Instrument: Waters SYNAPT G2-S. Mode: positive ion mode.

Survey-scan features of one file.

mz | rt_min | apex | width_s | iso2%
503.266 | 21.15 | 2.7e2 | 2 | -
420.958 | 21.15 | 3.2e2 | 2 | -
337.277 | 21.15 | 2.9e2 | 3 | -
456.932 | 21.15 | 2.4e2 | 2 | -
159.006 | 21.15 | 2.4e2 | 5 | -
503.416 | 21.16 | 3.5e2 | 3 | -
332.322 | 21.16 | 3.8e2 | 2 | -
240.226 | 21.17 | 2.8e2 | 2 | -
702.519 | 21.17 | 2.8e2 | 3 | -
286.332 | 21.17 | 2.5e2 | 11 | -
308.288 | 21.18 | 2.6e2 | 2 | -
461.264 | 21.19 | 2.2e2 | 2 | -
305.888 | 21.19 | 2.8e2 | 2 | -
200.019 | 21.19 | 2.2e2 | 3 | -
344.979 | 21.20 | 2.5e2 | 2 | -
315.996 | 21.20 | 2.0e2 | 2 | -
645.384 | 21.20 | 2.0e2 | 8 | -
702.524 | 21.20 | 3.9e2 | 1 | -
141.003 | 21.20 | 2.2e2 | 2 | -
339.963 | 21.21 | 2.9e2 | 3 | -
504.313 | 21.21 | 2.1e2 | 5 | -
313.557 | 21.21 | 2.7e2 | 3 | -
351.897 | 21.21 | 2.4e2 | 1 | -
181.167 | 21.21 | 3.9e2 | 7 | -
291.217 | 21.21 | 3.0e2 | 5 | -
325.205 | 21.22 | 3.9e2 | 9 | -
918.103 | 21.22 | 2.5e2 | 2 | -
343.226 | 21.22 | 2.5e2 | 3 | -
316.980 | 21.22 | 3.0e2 | 9 | -
514.281 | 21.25 | 2.5e2 | 6 | -
881.158 | 21.25 | 3.1e2 | 5 | -
338.354 | 21.25 | 2.4e2 | 7 | -
330.244 | 21.25 | 2.9e2 | 8 | -
504.413 | 21.25 | 2.3e2 | 4 | -
702.525 | 21.28 | 2.6e2 | 5 | -
518.217 | 21.28 | 2.4e2 | 5 | -
331.205 | 21.30 | 2.8e2 | 3 | -
702.514 | 21.30 | 3.1e2 | 7 | -
446.257 | 21.30 | 3.0e2 | 8 | -
555.169 | 21.31 | 2.5e2 | 2 | -
290.887 | 21.31 | 2.1e2 | 6 | -
290.883 | 21.31 | 3.3e2 | 9 | -
505.258 | 21.31 | 2.4e2 | 8 | -
800.532 | 21.31 | 2.3e2 | 2 | -
320.235 | 21.31 | 2.2e2 | 1 | -
325.352 | 21.31 | 2.1e2 | 1 | -
305.887 | 21.32 | 2.6e2 | 4 | -
518.224 | 21.32 | 2.6e2 | 6 | -
240.982 | 21.32 | 2.6e2 | 12 | -
880.156 | 21.32 | 4.0e2 | 3 | -
325.214 | 21.32 | 2.1e2 | 8 | -
420.964 | 21.33 | 3.7e2 | 2 | -
257.964 | 21.33 | 3.3e2 | 5 | -
330.248 | 21.33 | 2.6e2 | 3 | -
299.336 | 21.33 | 2.6e2 | 4 | -
703.523 | 21.33 | 2.5e2 | 3 | -
291.214 | 21.33 | 2.3e2 | 3 | -
171.109 | 21.33 | 2.0e2 | 4 | -
386.739 | 21.35 | 4.3e2 | 5 | -
790.573 | 21.35 | 2.1e2 | 12 | -
491.261 | 21.35 | 2.8e2 | 1 | -
199.177 | 21.36 | 2.8e2 | 2 | -
146.916 | 21.36 | 2.1e2 | 10 | -
315.207 | 21.36 | 2.5e2 | 2 | -
513.299 | 21.36 | 2.3e2 | 4 | -
658.494 | 21.37 | 3.5e2 | 5 | -
880.160 | 21.37 | 3.4e2 | 3 | -
535.249 | 21.37 | 3.4e2 | 2 | -
337.282 | 21.37 | 3.0e2 | 3 | -
290.883 | 21.37 | 2.8e2 | 4 | -
289.251 | 21.37 | 2.2e2 | 7 | -
570.445 | 21.37 | 2.1e2 | 2 | -
182.188 | 21.38 | 3.6e2 | 8 | -
387.241 | 21.38 | 3.5e2 | 3 | -
374.931 | 21.38 | 3.3e2 | 6 | -
414.950 | 21.38 | 3.4e2 | 3 | -
514.285 | 21.38 | 2.2e2 | 3 | -
703.528 | 21.38 | 2.2e2 | 2 | -
241.232 | 21.39 | 2.2e2 | 2 | -
491.271 | 21.39 | 3.8e2 | 2 | -
290.886 | 21.39 | 3.7e2 | 3 | -
198.181 | 21.41 | 2.9e2 | 7 | -
330.246 | 21.42 | 3.8e2 | 3 | -
106.084 | 21.42 | 2.4e2 | 4 | -
335.334 | 21.42 | 2.1e2 | 6 | -
320.570 | 21.43 | 2.0e2 | 1 | -
270.310 | 21.43 | 2.5e2 | 3 | -
286.332 | 21.43 | 2.7e2 | 2 | -
448.244 | 21.43 | 2.4e2 | 2 | -
171.146 | 21.44 | 3.0e2 | 1 | -
343.223 | 21.44 | 2.5e2 | 10 | -
343.217 | 21.44 | 3.2e2 | 1 | -
241.231 | 21.45 | 3.8e2 | 2 | -
329.311 | 21.45 | 2.1e2 | 6 | -
331.207 | 21.45 | 3.3e2 | 3 | -
270.310 | 21.45 | 3.2e2 | 4 | -
257.963 | 21.45 | 3.2e2 | 8 | -
316.979 | 21.45 | 2.3e2 | 3 | -
239.144 | 21.46 | 2.1e2 | 3 | -
628.485 | 21.46 | 2.0e2 | 1 | -
